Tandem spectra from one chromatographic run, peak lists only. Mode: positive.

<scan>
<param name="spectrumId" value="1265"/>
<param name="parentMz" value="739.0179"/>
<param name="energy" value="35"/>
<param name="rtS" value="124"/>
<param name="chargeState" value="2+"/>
<mzs>1438.957 1433.004 1288.877 866.822 731.851 517.807 385.367 345.199 341.341 221.137 177.126 177.111 173.466 173.457 163.184 160.399 133.085 131.070</mzs>
<intensities>0.21 0.30 0.14 0.12 0.11 0.11 0.10 0.11 0.17 0.21 0.10 0.52 0.53 0.72 0.09 0.09 1.00 0.10</intensities>
</scan>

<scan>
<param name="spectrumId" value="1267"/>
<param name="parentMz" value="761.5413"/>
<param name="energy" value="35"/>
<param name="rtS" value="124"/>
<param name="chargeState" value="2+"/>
<mzs>1478.028 1477.024 1308.156 1284.925 1138.376 1108.824 781.532 761.545 753.032 619.841 582.569 341.342 309.189 265.164 221.138 177.111 173.460 133.085</mzs>
<intensities>0.21 0.74 0.11 0.18 0.10 0.17 0.10 0.35 0.24 0.12 0.13 0.12 0.17 0.20 0.32 0.52 1.00 0.75</intensities>
</scan>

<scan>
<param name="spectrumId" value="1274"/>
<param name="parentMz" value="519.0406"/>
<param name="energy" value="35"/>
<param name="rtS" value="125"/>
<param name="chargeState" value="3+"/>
<mzs>1378.729 838.290 503.307 459.282 422.553 296.372 264.583 256.415 243.151 225.128 221.138 205.360 199.626 177.111 173.467 173.458 152.191 133.085</mzs>
<intensities>0.15 0.17 0.35 0.12 0.12 0.15 0.12 0.12 0.13 0.12 0.25 0.12 0.15 0.53 0.19 1.00 0.11 0.77</intensities>
</scan>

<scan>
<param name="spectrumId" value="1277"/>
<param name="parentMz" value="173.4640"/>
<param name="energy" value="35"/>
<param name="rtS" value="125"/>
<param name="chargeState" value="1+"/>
<mzs>173.467 161.591 106.304 100.254 81.752 77.184 77.081 68.809 60.518 55.242 52.765</mzs>
<intensities>1.00 0.32 0.30 0.30 0.26 0.32 0.28 0.30 0.32 0.27 0.27</intensities>
</scan>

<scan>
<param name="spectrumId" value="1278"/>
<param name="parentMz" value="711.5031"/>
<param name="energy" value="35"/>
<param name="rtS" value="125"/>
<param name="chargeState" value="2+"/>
<mzs>1233.823 1189.794 1145.775 1144.829 1101.745 1097.626 1009.574 965.547 921.520 714.535 713.508 704.994 313.309 221.138 177.111 173.461 134.089 133.085</mzs>
<intensities>0.21 0.18 0.15 0.14 0.24 0.14 0.22 0.18 0.16 0.14 0.37 0.19 0.14 0.15 0.42 0.71 0.21 1.00</intensities>
</scan>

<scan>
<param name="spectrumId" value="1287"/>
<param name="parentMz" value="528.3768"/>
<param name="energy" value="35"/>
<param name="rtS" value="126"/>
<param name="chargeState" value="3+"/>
<mzs>635.379 592.359 591.357 397.243 386.370 385.366 384.735 353.217 341.340 309.189 273.678 265.163 243.151 221.137 177.111 173.466 173.456 133.085</mzs>
<intensities>0.07 0.07 0.13 0.07 0.06 0.09 0.08 0.08 0.08 0.08 0.07 0.11 0.07 0.20 0.60 0.17 0.21 1.00</intensities>
</scan>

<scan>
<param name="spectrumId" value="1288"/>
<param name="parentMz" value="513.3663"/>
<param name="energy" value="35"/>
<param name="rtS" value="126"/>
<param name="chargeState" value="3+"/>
<mzs>905.547 904.543 895.460 608.380 591.352 557.071 547.331 505.373 430.437 269.153 221.138 199.124 177.111 173.463 147.364 147.354 147.345 133.085</mzs>
<intensities>0.21 0.45 0.11 0.11 0.14 0.11 0.14 0.13 0.11 0.11 0.30 0.14 0.63 0.18 0.16 0.14 0.15 1.00</intensities>
</scan>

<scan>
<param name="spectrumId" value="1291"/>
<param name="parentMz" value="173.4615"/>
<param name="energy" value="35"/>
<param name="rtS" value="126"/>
<mzs>141.118 76.002 69.033 59.049 57.071 53.967</mzs>
<intensities>0.80 0.74 1.00 0.75 0.79 0.68</intensities>
</scan>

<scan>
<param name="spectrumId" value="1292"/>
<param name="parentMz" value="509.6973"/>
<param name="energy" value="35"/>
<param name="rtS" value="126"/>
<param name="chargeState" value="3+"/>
<mzs>591.358 547.335 397.242 357.335 313.309 309.190 283.174 265.163 243.653 243.150 221.137 199.124 177.111 173.463 155.098 134.089 133.085 131.070</mzs>
<intensities>0.09 0.08 0.07 0.08 0.08 0.08 0.08 0.12 0.07 0.12 0.36 0.19 0.61 0.22 0.10 0.08 1.00 0.07</intensities>
</scan>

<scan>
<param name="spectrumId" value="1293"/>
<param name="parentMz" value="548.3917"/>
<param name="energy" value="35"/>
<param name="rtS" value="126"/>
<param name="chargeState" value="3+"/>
<mzs>635.383 592.363 353.216 341.341 309.190 265.163 243.150 222.140 221.639 221.137 199.626 199.124 178.115 177.613 177.111 175.096 173.458 161.116</mzs>
<intensities>0.10 0.12 0.10 0.17 0.21 0.15 0.11 0.20 0.20 0.49 0.19 0.23 0.27 0.16 1.00 0.11 0.29 0.10</intensities>
</scan>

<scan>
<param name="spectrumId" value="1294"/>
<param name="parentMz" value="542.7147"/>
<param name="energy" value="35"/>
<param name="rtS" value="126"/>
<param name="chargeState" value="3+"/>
<mzs>1513.066 547.331 397.243 353.215 283.174 265.164 243.151 221.639 221.137 207.638 199.124 177.111 175.096 173.462 155.099 147.367 147.357 147.348</mzs>
<intensities>0.11 0.15 0.14 0.12 0.13 0.19 0.14 0.11 0.49 0.12 0.35 1.00 0.11 0.18 0.25 0.12 0.15 0.11</intensities>
</scan>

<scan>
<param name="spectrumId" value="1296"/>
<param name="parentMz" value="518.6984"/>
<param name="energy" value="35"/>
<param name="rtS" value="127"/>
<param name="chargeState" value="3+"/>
<mzs>797.058 786.908 664.851 640.967 591.357 243.150 221.724 221.137 199.124 195.931 190.665 180.923 177.112 173.460 151.620 149.898 143.615 133.085</mzs>
<intensities>0.09 0.07 0.07 0.08 0.09 0.07 0.06 0.18 0.11 0.07 0.06 0.06 0.30 1.00 0.05 0.07 0.06 0.46</intensities>
</scan>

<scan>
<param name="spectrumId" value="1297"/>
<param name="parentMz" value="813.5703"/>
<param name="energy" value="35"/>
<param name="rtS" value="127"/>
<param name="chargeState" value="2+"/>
<mzs>1437.965 1393.937 1349.906 1348.963 1305.886 1141.651 1097.622 1009.574 816.638 816.554 816.056 815.576 807.058 341.341 221.137 178.115 177.111 173.463</mzs>
<intensities>0.14 0.25 0.15 0.15 0.22 0.24 0.27 0.13 0.24 0.16 0.82 1.00 0.22 0.17 0.18 0.24 0.63 0.70</intensities>
</scan>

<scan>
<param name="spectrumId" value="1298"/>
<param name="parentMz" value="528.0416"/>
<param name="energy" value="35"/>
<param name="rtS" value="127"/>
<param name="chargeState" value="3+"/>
<mzs>1400.078 1068.722 789.151 334.484 289.377 287.202 274.684 207.856 199.125 187.785 180.575 177.111 173.461 171.682 168.954 149.818 134.963 133.085</mzs>
<intensities>0.26 0.27 0.25 0.28 0.29 0.24 0.23 0.22 0.42 0.21 0.23 0.63 0.56 0.20 0.20 0.16 0.17 1.00</intensities>
</scan>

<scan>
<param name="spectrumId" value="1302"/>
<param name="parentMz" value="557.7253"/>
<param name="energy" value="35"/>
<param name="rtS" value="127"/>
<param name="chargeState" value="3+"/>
<mzs>993.599 740.462 679.409 652.410 635.382 591.358 548.897 547.332 353.216 309.189 283.174 265.164 243.151 221.138 199.125 177.111 175.096 173.463</mzs>
<intensities>0.10 0.12 0.13 0.11 0.15 0.13 0.10 0.12 0.13 0.14 0.12 0.19 0.16 0.52 0.31 1.00 0.13 0.40</intensities>
</scan>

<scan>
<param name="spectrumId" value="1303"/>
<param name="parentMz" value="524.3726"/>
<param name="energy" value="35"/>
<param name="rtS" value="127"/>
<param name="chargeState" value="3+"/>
<mzs>592.363 548.337 357.335 327.201 313.309 283.175 265.163 222.140 221.639 221.138 199.626 199.125 178.115 177.613 177.111 173.459 134.089 133.085</mzs>
<intensities>0.06 0.06 0.09 0.06 0.07 0.08 0.07 0.09 0.13 0.24 0.11 0.17 0.12 0.06 0.59 0.23 0.20 1.00</intensities>
</scan>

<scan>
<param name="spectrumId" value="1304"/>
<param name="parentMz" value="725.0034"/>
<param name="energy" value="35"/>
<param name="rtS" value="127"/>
<mzs>716.972 673.995 624.711 587.200 583.612 405.092 199.126 187.920 177.113 133.086 117.091 89.060 87.061 87.044 85.101</mzs>
<intensities>0.09 0.09 0.10 0.08 0.09 0.08 0.09 0.09 0.20 0.50 0.10 1.00 0.08 0.25 0.11</intensities>
</scan>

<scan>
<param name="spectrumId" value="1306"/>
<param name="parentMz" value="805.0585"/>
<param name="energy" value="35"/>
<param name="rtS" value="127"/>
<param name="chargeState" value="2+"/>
<mzs>1572.046 1571.027 1565.079 1249.212 1194.652 937.771 810.644 625.127 474.122 385.367 385.149 221.137 177.111 173.463 147.374 147.364 147.354 147.345</mzs>
<intensities>0.26 0.20 1.00 0.18 0.19 0.18 0.20 0.16 0.17 0.21 0.16 0.30 0.37 0.25 0.19 0.25 0.26 0.17</intensities>
</scan>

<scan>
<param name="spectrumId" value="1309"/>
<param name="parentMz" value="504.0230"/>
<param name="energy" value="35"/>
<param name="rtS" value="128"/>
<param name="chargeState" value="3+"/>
<mzs>1099.723 854.634 431.742 362.505 313.504 307.898 291.688 268.386 241.241 221.137 196.045 184.904 177.112 174.628 173.464 173.455 167.466 133.085</mzs>
<intensities>0.13 0.14 0.14 0.14 0.14 0.13 0.15 0.17 0.13 0.23 0.13 0.13 0.19 0.13 1.00 0.22 0.13 0.26</intensities>
</scan>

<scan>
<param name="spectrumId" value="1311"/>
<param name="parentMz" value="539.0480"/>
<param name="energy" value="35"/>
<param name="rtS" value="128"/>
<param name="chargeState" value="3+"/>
<mzs>327.201 314.313 313.310 309.190 283.175 265.164 251.664 243.150 222.141 221.639 221.138 199.626 199.124 178.115 177.111 173.463 155.098 134.089</mzs>
<intensities>0.13 0.11 0.16 0.12 0.15 0.13 0.10 0.13 0.14 0.22 0.63 0.25 0.22 0.27 1.00 0.27 0.12 0.34</intensities>
</scan>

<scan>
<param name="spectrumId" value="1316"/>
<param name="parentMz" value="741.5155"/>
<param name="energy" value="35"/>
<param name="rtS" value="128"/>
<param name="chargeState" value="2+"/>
<mzs>1201.838 823.380 802.054 735.062 733.504 431.870 396.823 380.428 369.466 292.547 285.278 265.724 243.153 221.137 178.114 177.111 173.463 133.085</mzs>
<intensities>0.18 0.10 0.10 0.09 0.14 0.09 0.09 0.09 0.11 0.10 0.15 0.09 0.11 0.11 0.10 0.52 0.95 1.00</intensities>
</scan>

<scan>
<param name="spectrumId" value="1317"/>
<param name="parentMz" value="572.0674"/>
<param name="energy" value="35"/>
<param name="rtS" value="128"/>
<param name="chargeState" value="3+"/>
<mzs>1527.591 1156.891 870.558 828.514 563.416 441.267 327.200 309.190 265.163 243.150 229.651 222.141 221.137 199.125 178.115 177.111 175.096 173.464</mzs>
<intensities>0.14 0.12 0.12 0.15 0.17 0.12 0.14 0.12 0.13 0.26 0.15 0.13 0.65 0.39 0.12 1.00 0.14 0.28</intensities>
</scan>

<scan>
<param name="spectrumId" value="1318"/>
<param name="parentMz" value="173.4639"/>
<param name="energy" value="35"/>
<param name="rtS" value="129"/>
<mzs>129.145 99.927 69.033 60.057</mzs>
<intensities>0.77 0.80 1.00 0.68</intensities>
</scan>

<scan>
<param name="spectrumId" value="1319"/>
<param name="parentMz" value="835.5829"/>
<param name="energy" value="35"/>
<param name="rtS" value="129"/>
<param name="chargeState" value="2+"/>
<mzs>1630.045 1437.947 1349.902 1305.876 1229.709 1185.676 1141.651 1053.606 838.565 838.070 837.586 829.570 829.076 177.111 173.464 147.373 147.364 147.354</mzs>
<intensities>0.19 0.15 0.35 0.16 0.17 0.25 0.20 0.17 0.37 0.94 1.00 0.16 0.29 0.38 0.20 0.17 0.17 0.21</intensities>
</scan>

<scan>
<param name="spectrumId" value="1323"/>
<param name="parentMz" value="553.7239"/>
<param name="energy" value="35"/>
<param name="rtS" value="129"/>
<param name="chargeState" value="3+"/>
<mzs>397.244 353.216 341.776 313.309 309.190 265.163 243.150 229.651 221.639 221.138 199.125 178.114 177.111 175.096 173.466 173.456 155.098 146.093</mzs>
<intensities>0.10 0.12 0.13 0.17 0.21 0.10 0.16 0.11 0.13 0.54 0.28 0.10 1.00 0.11 0.40 0.32 0.19 0.14</intensities>
</scan>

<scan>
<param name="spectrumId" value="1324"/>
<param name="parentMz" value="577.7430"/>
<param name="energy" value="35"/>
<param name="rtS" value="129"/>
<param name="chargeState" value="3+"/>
<mzs>1628.119 1474.459 1331.835 1168.554 1121.478 748.033 675.464 643.905 464.642 434.498 380.707 350.706 342.544 222.141 221.640 221.137 177.111 173.461</mzs>
<intensities>0.07 0.08 0.08 0.06 0.07 0.07 0.08 0.07 0.08 0.07 0.08 0.07 0.07 0.06 0.07 0.21 0.26 1.00</intensities>
</scan>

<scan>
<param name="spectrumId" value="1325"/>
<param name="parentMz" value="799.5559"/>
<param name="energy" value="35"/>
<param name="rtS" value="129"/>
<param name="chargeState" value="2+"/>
<mzs>1363.953 1319.928 1275.898 1139.709 802.058 801.561 801.058 792.544 358.339 314.312 313.309 222.141 221.137 178.115 177.111 173.461 134.089 133.085</mzs>
<intensities>0.11 0.10 0.11 0.09 0.10 0.52 0.81 0.24 0.10 0.11 0.14 0.10 0.21 0.10 0.47 0.09 0.15 1.00</intensities>
</scan>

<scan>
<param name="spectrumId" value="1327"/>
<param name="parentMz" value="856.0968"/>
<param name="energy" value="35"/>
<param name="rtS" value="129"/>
<mzs>698.565 603.121 486.258 478.967 469.538 431.519 294.743 274.906 205.036 177.111 176.200 133.085 115.989 104.078</mzs>
<intensities>0.56 0.62 0.53 0.53 0.62 0.54 0.55 0.49 0.46 0.52 0.46 1.00 0.36 0.28</intensities>
</scan>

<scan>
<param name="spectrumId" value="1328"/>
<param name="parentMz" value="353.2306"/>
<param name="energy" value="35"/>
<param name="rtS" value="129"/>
<mzs>353.229 246.743 166.917 166.833 105.069 81.937</mzs>
<intensities>1.00 0.17 0.16 0.14 0.14 0.14</intensities>
</scan>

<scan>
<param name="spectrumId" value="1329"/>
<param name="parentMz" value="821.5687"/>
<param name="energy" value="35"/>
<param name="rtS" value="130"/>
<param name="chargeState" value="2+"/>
<mzs>1406.979 1405.985 1361.942 1273.893 1185.845 1181.722 1093.670 814.056 813.558 357.335 314.312 313.309 265.163 221.138 199.125 177.111 173.463 161.117</mzs>
<intensities>0.21 0.26 0.24 0.23 0.33 0.21 0.21 0.47 0.46 0.47 0.30 0.54 0.28 0.45 0.30 1.00 0.93 0.23</intensities>
</scan>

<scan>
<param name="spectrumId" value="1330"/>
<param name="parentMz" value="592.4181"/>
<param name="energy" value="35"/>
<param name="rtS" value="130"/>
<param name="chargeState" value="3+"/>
<mzs>1675.078 770.546 385.366 353.216 341.340 309.189 265.163 243.151 236.097 229.651 221.137 199.124 177.111 175.096 173.468 173.459 155.098 146.093</mzs>
<intensities>0.10 0.12 0.12 0.14 0.18 0.16 0.12 0.15 0.11 0.10 0.33 0.28 1.00 0.13 0.13 0.91 0.11 0.13</intensities>
</scan>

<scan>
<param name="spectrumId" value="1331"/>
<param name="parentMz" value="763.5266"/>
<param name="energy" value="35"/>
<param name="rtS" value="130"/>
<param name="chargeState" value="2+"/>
<mzs>1333.913 1136.701 763.528 755.514 755.012 397.242 329.303 285.279 221.137 177.111 175.095 173.463 147.378 147.369 147.359 147.349 134.089 133.085</mzs>
<intensities>0.13 0.13 0.24 0.21 0.12 0.12 0.11 0.19 0.34 0.58 0.12 0.17 0.11 0.12 0.17 0.12 0.11 1.00</intensities>
</scan>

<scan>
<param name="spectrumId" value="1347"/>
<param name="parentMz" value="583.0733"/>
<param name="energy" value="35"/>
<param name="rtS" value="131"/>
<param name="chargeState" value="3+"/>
<mzs>877.655 371.228 358.339 357.335 353.216 313.309 309.190 283.174 265.163 229.650 222.141 221.639 221.137 199.626 199.124 178.115 177.111 175.095</mzs>
<intensities>0.12 0.14 0.13 0.11 0.18 0.18 0.14 0.12 0.11 0.11 0.12 0.14 0.46 0.11 0.26 0.26 1.00 0.11</intensities>
</scan>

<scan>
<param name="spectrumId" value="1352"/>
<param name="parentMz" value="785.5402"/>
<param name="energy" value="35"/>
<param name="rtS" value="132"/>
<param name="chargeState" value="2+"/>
<mzs>1273.293 877.522 785.541 420.545 370.801 324.357 312.302 279.362 253.353 231.256 221.137 212.712 196.623 177.111 173.462 168.991 166.179 133.085</mzs>
<intensities>0.21 0.15 0.77 0.16 0.15 0.18 0.15 0.19 0.15 0.16 0.27 0.15 0.13 0.40 0.55 0.15 0.17 1.00</intensities>
</scan>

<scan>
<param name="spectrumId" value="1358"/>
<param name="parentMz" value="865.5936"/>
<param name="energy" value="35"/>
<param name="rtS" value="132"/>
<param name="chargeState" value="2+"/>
<mzs>1676.077 1675.065 1358.333 1321.878 1038.572 955.369 868.068 867.601 867.096 858.578 814.503 313.310 309.189 221.137 199.124 178.115 177.111 173.459</mzs>
<intensities>0.15 0.13 0.09 0.10 0.08 0.08 0.11 0.65 0.98 0.14 0.08 0.12 0.10 0.17 0.11 0.11 0.33 1.00</intensities>
</scan>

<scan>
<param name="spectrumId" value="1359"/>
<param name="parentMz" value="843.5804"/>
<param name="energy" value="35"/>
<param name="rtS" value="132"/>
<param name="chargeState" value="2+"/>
<mzs>1556.540 1526.558 1007.044 846.060 845.087 557.946 494.095 455.078 320.852 261.964 239.053 179.127 177.111 173.463 147.376 147.368 147.359 147.350</mzs>
<intensities>0.48 0.48 0.43 0.52 1.00 0.41 0.45 0.40 0.44 0.46 0.45 0.45 0.70 0.50 0.47 0.74 0.85 0.52</intensities>
</scan>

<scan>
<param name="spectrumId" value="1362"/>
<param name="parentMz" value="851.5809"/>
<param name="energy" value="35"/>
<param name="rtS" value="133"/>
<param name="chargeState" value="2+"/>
<mzs>782.880 486.229 242.362 217.760 204.546 189.062 173.480 173.469 173.457 153.423 144.196</mzs>
<intensities>0.15 0.15 0.13 0.13 0.15 0.11 0.14 0.51 1.00 0.12 0.11</intensities>
</scan>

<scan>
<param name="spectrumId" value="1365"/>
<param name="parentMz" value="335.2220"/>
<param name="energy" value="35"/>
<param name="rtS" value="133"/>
<mzs>279.969 126.011 107.873 97.878</mzs>
<intensities>1.00 0.95 0.91 0.95</intensities>
</scan>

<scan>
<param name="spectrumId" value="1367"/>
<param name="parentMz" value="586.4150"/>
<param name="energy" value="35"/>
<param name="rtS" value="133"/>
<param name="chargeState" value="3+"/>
<mzs>1488.538 1440.879 710.073 565.817 469.263 338.900 333.397 249.370 239.187 232.560 222.816 217.619 180.373 177.111 173.461 170.619 149.063</mzs>
<intensities>0.09 0.09 0.08 0.08 0.07 0.06 0.07 0.08 0.06 0.07 0.06 0.06 0.06 0.09 1.00 0.05 0.05</intensities>
</scan>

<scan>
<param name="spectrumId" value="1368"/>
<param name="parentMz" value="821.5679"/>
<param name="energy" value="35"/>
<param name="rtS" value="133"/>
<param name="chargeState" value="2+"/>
<mzs>1405.988 1362.956 1269.779 1225.752 823.070 814.053 813.556 357.335 353.215 313.308 265.164 251.664 230.152 221.138 199.125 177.111 173.464 173.453</mzs>
<intensities>0.18 0.14 0.13 0.19 0.18 0.16 0.38 0.21 0.18 0.20 0.23 0.13 0.14 0.47 0.17 0.81 1.00 0.28</intensities>
</scan>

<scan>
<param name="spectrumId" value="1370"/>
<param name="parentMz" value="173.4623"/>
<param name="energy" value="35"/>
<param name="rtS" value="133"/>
<mzs>170.956 159.147 104.133 58.897</mzs>
<intensities>0.84 1.00 0.86 0.90</intensities>
</scan>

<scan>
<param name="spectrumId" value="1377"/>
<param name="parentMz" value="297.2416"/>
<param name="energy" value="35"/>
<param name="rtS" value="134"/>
<mzs>297.239 236.103 102.012 67.062 64.898</mzs>
<intensities>0.89 1.00 0.86 0.97 0.84</intensities>
</scan>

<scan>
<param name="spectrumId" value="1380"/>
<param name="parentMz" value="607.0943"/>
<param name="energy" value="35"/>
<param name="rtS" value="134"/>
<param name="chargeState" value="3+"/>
<mzs>1594.845 1336.328 1152.993 1128.980 1078.953 339.303 331.207 309.047 297.819 288.490 273.361 240.301 221.137 205.055 179.529 177.795 177.112 173.462</mzs>
<intensities>0.11 0.10 0.10 0.11 0.11 0.09 0.09 0.09 0.09 0.11 0.10 0.09 0.09 0.09 0.11 0.09 0.13 1.00</intensities>
</scan>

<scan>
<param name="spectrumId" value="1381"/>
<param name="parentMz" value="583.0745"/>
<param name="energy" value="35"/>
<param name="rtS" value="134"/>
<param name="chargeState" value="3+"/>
<mzs>1523.967 1213.052 679.411 652.407 635.386 364.283 337.655 309.189 297.605 265.163 247.644 243.151 228.071 221.137 177.111 173.467 173.457 149.850</mzs>
<intensities>0.10 0.11 0.13 0.11 0.11 0.07 0.09 0.13 0.09 0.12 0.08 0.15 0.08 0.28 0.52 0.42 1.00 0.07</intensities>
</scan>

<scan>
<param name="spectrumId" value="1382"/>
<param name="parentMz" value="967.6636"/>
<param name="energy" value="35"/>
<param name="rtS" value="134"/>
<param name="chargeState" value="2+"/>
<mzs>1522.054 1478.011 1357.827 1300.929 967.660 960.148 959.648 959.147 397.242 385.365 353.215 341.340 309.190 265.163 221.137 177.111 175.096 161.117</mzs>
<intensities>0.11 0.10 0.10 0.11 1.00 0.14 0.31 0.10 0.11 0.16 0.12 0.18 0.14 0.11 0.32 0.76 0.16 0.12</intensities>
</scan>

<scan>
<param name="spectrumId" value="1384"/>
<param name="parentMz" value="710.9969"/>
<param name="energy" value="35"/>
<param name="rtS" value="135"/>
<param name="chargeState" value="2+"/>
<mzs>710.993 665.844 635.633 575.840 385.367 361.408 341.341 309.188 221.137 205.143 199.124 177.111 173.460 147.379 147.369 147.360 147.350 133.085</mzs>
<intensities>0.43 0.16 0.14 0.25 0.20 0.13 0.18 0.14 0.28 0.14 0.16 0.46 0.25 0.13 0.25 0.25 0.17 1.00</intensities>
</scan>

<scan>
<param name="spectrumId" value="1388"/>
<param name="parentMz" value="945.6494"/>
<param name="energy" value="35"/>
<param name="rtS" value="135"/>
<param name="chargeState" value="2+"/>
<mzs>1835.199 1260.464 996.355 948.133 947.652 947.151 939.144 938.635 717.153 714.807 586.949 385.365 342.345 265.164 221.138 177.111 173.461 161.116</mzs>
<intensities>0.10 0.07 0.07 0.16 0.59 1.00 0.08 0.15 0.07 0.08 0.07 0.08 0.08 0.09 0.13 0.30 0.79 0.08</intensities>
</scan>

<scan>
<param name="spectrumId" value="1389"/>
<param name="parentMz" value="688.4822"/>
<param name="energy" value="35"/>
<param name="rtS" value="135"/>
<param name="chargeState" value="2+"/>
<mzs>1170.255 834.255 784.481 688.478 599.477 572.822 514.791 367.462 265.415 259.412 240.912 238.059 219.455 198.379 177.111 173.462 155.580 133.085</mzs>
<intensities>0.19 0.17 0.21 0.20 0.16 0.16 0.19 0.15 0.16 0.16 0.15 0.16 0.19 0.14 0.19 1.00 0.16 0.45</intensities>
</scan>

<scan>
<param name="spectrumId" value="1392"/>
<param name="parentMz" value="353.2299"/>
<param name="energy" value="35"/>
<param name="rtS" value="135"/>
<mzs>353.230 77.021</mzs>
<intensities>1.00 0.82</intensities>
</scan>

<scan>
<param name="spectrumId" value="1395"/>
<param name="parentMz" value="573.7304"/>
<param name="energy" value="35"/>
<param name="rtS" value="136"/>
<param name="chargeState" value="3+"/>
<mzs>1011.305 645.867 508.917 431.049 283.551 223.210 221.882 221.137 200.616 177.112 173.465 149.675</mzs>
<intensities>0.56 0.50 0.54 0.48 0.43 0.50 0.45 0.62 0.43 1.00 0.90 0.37</intensities>
</scan>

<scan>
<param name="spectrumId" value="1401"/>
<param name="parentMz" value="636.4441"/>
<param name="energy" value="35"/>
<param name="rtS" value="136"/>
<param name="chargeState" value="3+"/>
<mzs>916.564 828.513 723.437 637.968 629.455 628.953 353.216 341.340 265.163 251.663 243.151 221.639 221.137 199.125 178.115 177.111 175.096 173.457</mzs>
<intensities>0.16 0.15 0.17 0.26 0.40 0.19 0.17 0.19 0.17 0.17 0.22 0.19 0.59 0.33 0.24 1.00 0.16 0.15</intensities>
</scan>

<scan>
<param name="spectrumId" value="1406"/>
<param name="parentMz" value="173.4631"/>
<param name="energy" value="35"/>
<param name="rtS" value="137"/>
<mzs>104.241 97.589 93.765 60.869 57.545 54.459</mzs>
<intensities>0.90 0.84 0.85 1.00 0.74 0.69</intensities>
</scan>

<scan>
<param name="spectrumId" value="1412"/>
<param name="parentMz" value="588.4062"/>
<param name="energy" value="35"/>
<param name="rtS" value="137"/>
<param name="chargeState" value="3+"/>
<mzs>1377.410 576.381 394.199 298.523 295.439 263.275 241.848 238.618 221.138 210.129 201.915 177.111 173.466 173.457 161.606 160.729 149.387</mzs>
<intensities>0.16 0.14 0.14 0.16 0.15 0.14 0.14 0.14 0.26 0.13 0.12 0.35 0.67 1.00 0.13 0.11 0.11</intensities>
</scan>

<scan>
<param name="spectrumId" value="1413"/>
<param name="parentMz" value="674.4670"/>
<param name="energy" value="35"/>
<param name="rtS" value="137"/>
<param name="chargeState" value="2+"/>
<mzs>942.612 451.930 428.519 414.390 414.192 389.055 361.005 219.193 218.957 204.400 199.293 199.125 179.902 177.111 173.465 173.456 154.810 133.085</mzs>
<intensities>0.18 0.19 0.17 0.17 0.18 0.20 0.21 0.16 0.16 0.18 0.17 0.21 0.16 0.23 1.00 0.82 0.15 0.54</intensities>
</scan>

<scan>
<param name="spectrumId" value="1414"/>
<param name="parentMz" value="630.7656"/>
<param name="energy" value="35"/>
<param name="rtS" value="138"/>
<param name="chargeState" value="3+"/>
<mzs>1809.721 975.625 832.164 648.831 460.679 423.397 266.025 248.228 232.523 222.468 209.397 202.357 177.111 173.463 173.196 172.397 169.186 153.469</mzs>
<intensities>0.73 0.63 0.62 0.68 0.58 0.61 0.60 0.59 0.59 0.50 0.53 0.53 1.00 0.92 0.52 0.51 0.49 0.52</intensities>
</scan>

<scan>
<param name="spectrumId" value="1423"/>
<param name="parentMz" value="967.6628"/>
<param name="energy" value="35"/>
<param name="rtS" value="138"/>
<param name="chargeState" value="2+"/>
<mzs>1609.110 1522.063 1521.043 1477.045 1388.970 967.660 959.648 386.370 385.368 353.214 341.341 309.190 265.163 221.138 199.124 177.111 173.463 173.454</mzs>
<intensities>0.10 0.10 0.09 0.12 0.09 0.63 0.14 0.11 0.09 0.09 0.15 0.14 0.10 0.37 0.18 0.54 1.00 0.15</intensities>
</scan>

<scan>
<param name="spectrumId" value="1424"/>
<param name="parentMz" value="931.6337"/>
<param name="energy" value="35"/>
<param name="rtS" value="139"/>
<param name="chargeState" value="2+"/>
<mzs>1582.080 1493.006 1449.005 1400.844 1316.917 931.631 923.619 923.117 357.336 313.309 309.190 265.165 229.651 221.137 177.111 175.096 173.467 173.457</mzs>
<intensities>0.12 0.16 0.15 0.13 0.12 1.00 0.28 0.17 0.18 0.23 0.18 0.18 0.11 0.43 0.76 0.14 0.23 0.57</intensities>
</scan>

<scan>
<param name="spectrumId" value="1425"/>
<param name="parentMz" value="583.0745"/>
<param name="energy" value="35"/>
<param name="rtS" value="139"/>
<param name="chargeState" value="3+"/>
<mzs>1555.005 920.691 801.484 392.090 357.336 309.189 283.281 282.279 243.151 221.137 199.124 177.111 173.462 147.371 147.362 147.353 147.344 146.093</mzs>
<intensities>0.15 0.14 0.14 0.13 0.13 0.16 0.15 0.15 0.15 0.53 0.17 1.00 0.28 0.16 0.20 0.21 0.15 0.14</intensities>
</scan>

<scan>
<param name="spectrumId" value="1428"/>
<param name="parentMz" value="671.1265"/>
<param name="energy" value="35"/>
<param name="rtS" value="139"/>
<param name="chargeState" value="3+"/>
<mzs>1390.540 1244.178 1145.304 1008.742 932.138 888.107 841.524 775.981 590.302 313.310 309.190 265.164 243.150 221.138 199.626 199.124 177.111 173.463</mzs>
<intensities>0.11 0.11 0.11 0.11 0.12 0.18 0.12 0.12 0.11 0.16 0.16 0.11 0.20 0.47 0.14 0.11 0.76 1.00</intensities>
</scan>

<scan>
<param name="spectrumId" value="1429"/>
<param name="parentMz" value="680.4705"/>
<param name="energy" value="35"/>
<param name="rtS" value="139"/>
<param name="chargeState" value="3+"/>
<mzs>1128.997 1124.819 916.564 672.978 664.454 386.370 385.367 353.216 341.342 243.652 221.137 199.626 199.124 178.115 177.111 175.096 173.466 173.456</mzs>
<intensities>0.16 0.18 0.15 0.55 0.31 0.14 0.22 0.21 0.21 0.21 0.35 0.19 0.30 0.19 1.00 0.23 0.59 0.61</intensities>
</scan>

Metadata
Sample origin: Homo sapiens
Acquired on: Obitrap ID-X Tribrid
Study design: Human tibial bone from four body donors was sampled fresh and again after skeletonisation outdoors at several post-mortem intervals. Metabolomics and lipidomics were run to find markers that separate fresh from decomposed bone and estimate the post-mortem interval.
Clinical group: deceased body donor
Material: tibial bone
Method: HILIC, positive ESI, metabolomics
Decomposition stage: Skeletonised
Time: 219 days post-mortem
Data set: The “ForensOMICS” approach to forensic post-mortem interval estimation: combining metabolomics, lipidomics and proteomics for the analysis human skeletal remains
